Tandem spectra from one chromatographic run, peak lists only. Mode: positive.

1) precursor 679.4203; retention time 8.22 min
[662.460, 100] [661.371, 96] [401.226, 41]
[301.217, 9] [291.325, 6] [379.092, 4]
[323.202, 4] [184.073, 4] [378.424, 3]
[620.873, 3]

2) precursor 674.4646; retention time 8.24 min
[545.197, 100] [601.268, 56] [639.492, 31]
[656.427, 29] [600.336, 29] [657.484, 26]
[531.433, 18] [589.337, 15] [527.363, 14]
[583.460, 8] [614.316, 7] [543.902, 6]
[615.543, 5] [423.282, 5] [613.251, 4]
[546.236, 4] [616.424, 4] [489.359, 4]
[570.595, 4] [617.290, 4] [547.788, 2]
[655.441, 2] [490.447, 2] [590.450, 2]
[197.254, 2] [289.219, 2] [612.281, 2]
[603.322, 2] [619.704, 2] [556.247, 1]
[461.357, 1] [416.351, 1] [524.133, 1]
[417.988, 1] [577.392, 1] [311.146, 1]

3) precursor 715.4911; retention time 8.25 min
[697.652, 100] [633.250, 73] [669.611, 47]
[612.564, 45] [639.640, 41] [698.667, 40]
[653.717, 37] [371.359, 34] [662.575, 31]
[459.196, 30] [541.461, 29] [596.517, 28]
[577.595, 28] [654.992, 27] [634.380, 26]
[508.053, 26] [185.109, 24] [642.678, 24]
[425.431, 22] [657.483, 22] [685.066, 20]
[610.800, 20] [565.519, 20] [670.479, 17]
[712.622, 17] [621.588, 16] [679.570, 16]
[284.312, 16] [383.075, 15] [644.394, 15]
[672.405, 15] [696.701, 15] [395.385, 14]
[293.033, 13] [630.127, 13] [629.495, 12]

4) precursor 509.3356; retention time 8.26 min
[466.324, 100] [448.323, 85] [491.364, 14]
[183.985, 2] [492.382, 1] [368.384, 1]
[453.390, 1] [449.307, 1] [164.040, 1]
[465.287, 1] [386.315, 1]

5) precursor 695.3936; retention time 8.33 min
[639.477, 100] [613.340, 52] [364.399, 50]
[605.761, 40] [665.636, 34] [635.440, 32]
[338.382, 25] [677.751, 20] [579.473, 19]
[631.951, 18] [637.698, 17] [610.330, 17]
[451.389, 16] [439.329, 15] [506.362, 14]
[449.413, 13] [339.666, 12] [608.605, 12]
[567.109, 11] [531.854, 11] [649.503, 10]
[632.666, 10] [634.730, 10] [647.360, 9]
[491.566, 9] [652.609, 9] [555.353, 9]
[638.568, 9] [435.260, 8] [607.418, 8]
[678.717, 8] [545.475, 8] [455.741, 7]
[592.384, 7] [429.060, 7] [627.333, 7]

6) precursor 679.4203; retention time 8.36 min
[662.452, 100] [661.492, 66] [401.303, 29]
[660.703, 15] [301.232, 10] [402.300, 6]
[574.491, 4] [177.151, 4] [635.457, 4]
[335.408, 4] [619.514, 3] [175.051, 3]
[505.475, 3] [637.385, 3] [511.523, 3]
[445.496, 3] [348.983, 3] [597.195, 3]
[251.767, 2] [309.219, 2] [467.217, 2]

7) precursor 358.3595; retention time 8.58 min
[297.358, 100] [339.422, 24] [296.367, 16]
[106.069, 2]

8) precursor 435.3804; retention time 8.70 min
[417.378, 100] [377.413, 34] [399.492, 27]
[418.407, 21] [416.446, 18] [335.250, 18]
[372.379, 16] [323.054, 14] [424.062, 14]
[285.304, 14] [263.255, 11] [155.136, 10]
[376.361, 9] [297.303, 9] [239.168, 9]
[379.316, 9] [250.979, 9] [327.289, 8]
[271.309, 8] [403.376, 8] [210.846, 8]
[321.222, 7] [177.220, 7] [353.265, 7]
[361.314, 6] [378.444, 6] [352.357, 6]
[333.311, 6] [391.154, 5] [257.205, 4]
[363.721, 3] [292.253, 3] [407.370, 3]
[419.057, 3] [182.137, 3] [349.845, 3]

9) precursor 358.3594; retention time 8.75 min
[297.257, 100] [339.331, 78] [296.288, 31]
[340.392, 13] [261.155, 2] [147.010, 2]
[106.058, 2] [88.105, 2] [227.174, 2]
[281.075, 2] [298.142, 1] [269.233, 1]

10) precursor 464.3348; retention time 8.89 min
[292.301, 100] [310.311, 34] [446.303, 20]
[390.277, 10] [156.139, 4] [299.675, 2]
[171.139, 2] [256.238, 2] [266.858, 2]
[142.028, 2] [446.412, 2] [191.243, 2]
[392.306, 2] [96.017, 2] [302.694, 2]
[314.286, 2] [213.775, 2] [192.166, 2]
[427.762, 2]

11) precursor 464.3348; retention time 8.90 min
[446.307, 100] [377.225, 76] [310.347, 38]
[292.360, 3] [447.403, 3] [390.378, 3]
[171.204, 2] [173.083, 2] [375.722, 1]
[421.296, 1]

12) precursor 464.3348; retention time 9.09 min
[446.284, 100] [310.301, 43] [377.198, 23]
[171.169, 13] [447.300, 10] [379.095, 6]
[292.324, 4] [404.451, 4] [264.280, 3]
[390.330, 3] [403.338, 3] [448.093, 2]
[386.418, 2] [163.940, 2] [222.108, 2]
[321.266, 2] [401.338, 2] [338.226, 2]
[392.447, 2] [155.109, 2] [398.348, 1]
[286.068, 1] [423.365, 1]

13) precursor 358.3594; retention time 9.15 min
[339.345, 100] [296.325, 22] [106.081, 8]
[298.361, 4] [88.112, 3] [273.070, 3]
[279.957, 3] [313.378, 2]

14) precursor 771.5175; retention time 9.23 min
[530.289, 100] [529.279, 73] [689.355, 55]
[713.492, 30] [686.438, 19] [620.366, 18]
[363.091, 17] [337.388, 16] [766.664, 16]
[583.923, 15] [753.819, 15] [585.746, 14]
[703.480, 12] [642.527, 12] [725.517, 12]
[708.772, 11] [379.237, 10] [522.536, 10]
[741.564, 9] [754.677, 9] [586.403, 9]
[756.598, 9] [581.421, 9] [677.756, 8]
[712.426, 8] [499.786, 8] [709.609, 8]
[751.348, 8] [752.835, 7] [515.560, 7]
[276.190, 7] [626.620, 7] [599.551, 7]
[769.920, 6] [727.362, 6] [485.379, 6]

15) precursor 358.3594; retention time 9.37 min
[106.136, 100] [313.345, 48] [315.232, 41]
[87.041, 33] [204.084, 27]

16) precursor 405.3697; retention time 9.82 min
[195.202, 100] [369.362, 77] [387.437, 48]
[345.077, 34] [323.062, 28] [107.066, 21]
[255.251, 21] [271.243, 20] [320.840, 16]
[347.158, 16] [139.071, 16] [177.182, 15]
[272.301, 13] [332.996, 13] [341.663, 13]
[99.132, 12] [133.003, 12] [313.386, 12]
[124.057, 11] [303.372, 11] [388.437, 10]
[349.184, 9] [305.365, 9] [125.159, 8]
[235.235, 7] [256.075, 7] [275.334, 6]
[331.278, 5] [349.889, 5] [295.276, 4]
[279.319, 4] [111.132, 4] [260.253, 3]
[97.089, 3] [254.278, 2] [216.244, 2]

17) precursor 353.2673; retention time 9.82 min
[353.267, 100] [306.276, 1]

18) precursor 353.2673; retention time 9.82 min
[209.181, 100] [223.238, 92] [294.338, 76]
[151.200, 57] [171.166, 54] [181.105, 54]
[220.248, 48] [295.341, 48] [203.161, 47]
[265.277, 41] [172.199, 33] [144.147, 31]
[197.216, 30] [193.190, 29] [109.092, 29]
[312.068, 28] [227.213, 27] [163.048, 27]
[195.117, 26] [128.972, 22] [177.196, 22]
[142.917, 21] [119.071, 18] [135.154, 18]
[111.137, 17] [235.266, 17] [106.141, 16]
[149.172, 15] [222.203, 15] [125.101, 14]
[283.237, 13] [185.208, 13]

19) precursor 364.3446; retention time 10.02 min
[272.299, 100] [290.298, 68] [346.378, 60]
[271.331, 24] [254.294, 22] [345.404, 19]
[253.306, 7] [289.361, 7] [344.388, 3]
[135.098, 1] [149.088, 1] [103.141, 1]
[121.158, 1] [172.206, 1] [150.186, 1]

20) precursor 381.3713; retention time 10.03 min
[363.333, 100] [179.901, 95] [296.877, 93]
[143.144, 84] [128.954, 83] [244.880, 77]

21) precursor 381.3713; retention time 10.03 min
[364.359, 100] [363.364, 22] [346.308, 22]
[345.421, 5] [295.232, 4] [323.219, 4]
[321.169, 4] [192.244, 2] [317.346, 2]
[348.889, 2] [97.084, 2] [223.246, 2]
[309.308, 2] [123.133, 2] [294.208, 1]
[221.260, 1] [253.179, 1] [293.162, 1]
[324.099, 1] [181.235, 1] [282.330, 1]
[325.374, 1] [225.199, 1] [215.102, 1]
[360.989, 1]

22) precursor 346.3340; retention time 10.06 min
[272.324, 100] [271.321, 32] [253.318, 14]
[135.088, 11] [149.089, 8] [121.089, 7]
[122.086, 5] [327.398, 5] [96.117, 4]
[136.092, 4] [82.106, 4] [93.126, 4]
[270.311, 4] [172.215, 4] [150.154, 3]
[83.094, 3] [125.163, 3] [137.138, 3]
[252.263, 2] [87.089, 2] [163.157, 2]
[139.178, 2] [170.184, 2] [169.170, 2]
[298.287, 2] [197.243, 2] [289.340, 2]

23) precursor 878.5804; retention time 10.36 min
[749.354, 100] [693.247, 85] [731.572, 57]
[748.221, 37] [843.666, 32] [527.459, 30]
[675.417, 23] [637.447, 17] [787.396, 16]
[691.924, 15] [804.859, 13] [793.587, 12]
[636.819, 9] [805.663, 7] [747.194, 7]
[471.290, 6] [860.813, 6] [676.035, 5]
[619.313, 5] [581.381, 3] [639.555, 3]
[636.126, 3] [728.304, 3] [861.824, 2]
[739.063, 2] [819.567, 2] [750.261, 2]
[672.492, 2] [580.322, 2] [612.619, 2]
[743.595, 2] [693.957, 2] [820.755, 2]
[604.655, 2] [835.536, 2] [579.706, 2]

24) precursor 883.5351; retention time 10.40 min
[605.409, 100] [661.543, 63] [606.396, 17]
[865.650, 13] [798.576, 10] [662.593, 10]
[575.395, 9] [583.502, 9] [797.604, 6]
[623.567, 6] [604.346, 6] [631.448, 6]
[861.440, 5] [639.574, 5] [576.539, 5]
[823.159, 5] [839.131, 4] [619.795, 4]

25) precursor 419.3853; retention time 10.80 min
[401.415, 100] [293.316, 95] [275.042, 83]
[359.169, 55] [227.202, 53] [410.708, 49]
[195.173, 45] [374.299, 41] [149.105, 39]
[289.356, 27] [363.970, 27] [400.803, 26]
[361.162, 26] [347.332, 25] [233.249, 24]
[338.003, 24] [234.257, 23] [337.358, 21]
[273.170, 20] [136.892, 19] [247.266, 19]
[243.264, 18] [402.454, 17] [357.374, 17]
[363.219, 16] [279.275, 16] [147.169, 16]
[278.250, 15] [155.076, 15] [281.349, 15]
[180.231, 13] [133.099, 12] [351.011, 8]
[335.039, 8] [303.146, 6] [203.180, 5]

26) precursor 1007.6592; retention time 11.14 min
[925.747, 100] [922.849, 69] [949.770, 49]
[747.495, 44] [701.427, 37] [963.621, 35]
[724.628, 33] [977.945, 29] [741.385, 29]
[891.377, 28] [921.912, 28] [837.510, 26]
[974.849, 26] [793.954, 26] [936.762, 23]
[989.953, 23] [967.702, 22] [885.559, 18]
[874.638, 17] [951.824, 16] [631.570, 15]
[679.301, 15] [805.625, 14] [909.595, 14]
[329.370, 14] [629.441, 14] [414.174, 12]
[415.152, 11] [924.814, 11] [633.474, 11]
[887.457, 11] [238.158, 10] [605.571, 9]
[831.528, 9] [781.588, 8] [862.362, 8]

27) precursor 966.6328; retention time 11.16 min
[932.094, 100] [881.535, 97] [949.424, 58]
[884.434, 58] [741.462, 43] [767.594, 41]
[824.512, 37] [594.395, 34] [361.215, 32]
[906.414, 32] [823.577, 28] [948.704, 28]
[923.120, 27] [397.219, 26] [875.349, 26]
[591.358, 25] [742.454, 25] [947.515, 25]
[658.051, 24] [909.031, 24] [660.307, 23]
[788.487, 23] [527.261, 23] [659.139, 23]
[681.238, 22] [841.867, 21] [897.379, 21]
[682.406, 20] [803.068, 17] [801.662, 17]
[893.524, 17] [859.450, 17] [863.632, 16]
[699.237, 15] [820.609, 14] [537.500, 14]

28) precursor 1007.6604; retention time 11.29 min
[925.453, 100] [837.487, 77] [888.488, 67]
[949.808, 53] [950.555, 46] [625.481, 34]
[810.739, 34] [701.759, 32] [964.054, 29]
[403.873, 26] [867.538, 23] [895.917, 22]
[990.099, 21] [821.499, 21] [931.764, 21]
[947.777, 21] [994.299, 19] [530.460, 18]
[721.503, 18] [605.419, 15] [961.119, 15]
[945.846, 15] [603.764, 14] [907.540, 14]
[619.412, 13] [558.437, 13] [709.471, 12]
[921.758, 11] [859.832, 10] [340.945, 10]
[309.161, 7] [455.333, 7] [926.804, 6]
[878.821, 5] [839.520, 5] [963.343, 4]

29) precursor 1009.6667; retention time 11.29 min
[954.625, 100] [991.838, 88] [926.789, 69]
[951.808, 64] [769.554, 63] [925.315, 61]
[992.834, 50] [767.595, 46] [949.163, 44]
[876.648, 44] [924.518, 43] [744.368, 41]
[977.881, 40] [661.753, 38] [881.730, 29]
[866.962, 28] [882.687, 26] [891.505, 24]
[768.519, 23] [893.511, 22] [896.362, 21]
[677.108, 20] [490.665, 19] [965.290, 18]
[973.548, 17] [574.528, 17] [345.095, 15]
[927.549, 7]

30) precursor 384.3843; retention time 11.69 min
[384.385, 100] [116.991, 1]

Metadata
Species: Homo sapiens
Instrument: LTQ Orbitrap Velos
Preparation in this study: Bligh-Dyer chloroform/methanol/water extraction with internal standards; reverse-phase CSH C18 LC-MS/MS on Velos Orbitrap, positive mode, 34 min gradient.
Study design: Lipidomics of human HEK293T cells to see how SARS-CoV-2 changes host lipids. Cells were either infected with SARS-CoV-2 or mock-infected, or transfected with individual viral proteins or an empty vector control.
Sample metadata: time: 48 h; treatment: viral protein orf6 plasmid; material: cells; strain: HEK293T
Data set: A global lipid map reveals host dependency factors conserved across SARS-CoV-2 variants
